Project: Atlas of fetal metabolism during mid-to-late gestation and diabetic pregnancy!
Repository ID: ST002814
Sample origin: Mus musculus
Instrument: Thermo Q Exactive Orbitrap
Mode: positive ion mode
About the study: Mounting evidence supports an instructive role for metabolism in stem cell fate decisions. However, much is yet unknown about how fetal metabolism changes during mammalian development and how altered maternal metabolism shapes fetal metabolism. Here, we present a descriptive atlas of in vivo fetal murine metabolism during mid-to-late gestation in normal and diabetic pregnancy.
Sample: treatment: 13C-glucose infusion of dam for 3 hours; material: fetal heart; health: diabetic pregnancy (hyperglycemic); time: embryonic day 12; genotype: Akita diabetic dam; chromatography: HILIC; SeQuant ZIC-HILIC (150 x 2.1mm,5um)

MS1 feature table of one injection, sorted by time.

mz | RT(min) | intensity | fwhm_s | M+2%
270.180 | 17.41 | 5.0e3 | 17 | -
255.231 | 17.41 | 4.5e3 | 61 | -
226.179 | 17.41 | 4.2e3 | 31 | -
306.928 | 17.47 | 8.8e3 | 61 | -
284.196 | 17.47 | 4.8e3 | 27 | -
392.286 | 17.47 | 4.7e3 | 41 | -
215.076 | 17.53 | 1.2e4 | 305 | -
260.911 | 17.53 | 8.4e3 | 149 | -
121.973 | 17.53 | 6.8e3 | 61 | -
384.904 | 17.53 | 5.4e3 | 96 | -
171.088 | 17.53 | 5.1e3 | 34 | -
195.977 | 17.53 | 4.3e3 | 51 | -
536.163 | 17.53 | 4.3e3 | 65 | -
150.026 | 17.53 | 4.1e3 | 17 | -
218.948 | 17.58 | 3.0e4 | 106 | -
142.005 | 17.58 | 2.8e4 | 204 | -
222.920 | 17.58 | 1.2e4 | 284 | -
328.909 | 17.58 | 9.3e3 | 44 | -
238.898 | 17.58 | 9.0e3 | 270 | -
220.937 | 17.58 | 5.8e3 | 106 | -
108.081 | 17.58 | 4.2e3 | 34 | -
212.130 | 17.64 | 5.2e4 | 27 | -
162.929 | 17.64 | 4.3e4 | 229 | -
228.950 | 17.64 | 2.6e4 | 62 | -
136.950 | 17.64 | 2.4e4 | 170 | -
406.886 | 17.64 | 1.0e4 | 68 | -
120.024 | 17.64 | 9.3e3 | 222 | -
214.939 | 17.64 | 8.5e3 | 92 | -
126.052 | 17.64 | 7.7e3 | 194 | -
395.997 | 17.64 | 7.6e3 | 82 | -
200.950 | 17.64 | 7.2e3 | 92 | -
143.070 | 17.64 | 5.5e3 | 239 | -
122.970 | 17.64 | 5.5e3 | 44 | -
528.497 | 17.64 | 3.9e3 | 37 | -
203.955 | 17.70 | 4.8e4 | 243 | -
120.972 | 17.70 | 4.5e4 | 222 | -
264.933 | 17.70 | 1.1e4 | 51 | -
380.020 | 17.70 | 6.5e3 | 47 | -
284.867 | 17.70 | 5.9e3 | 34 | -
266.922 | 17.70 | 5.9e3 | 31 | -
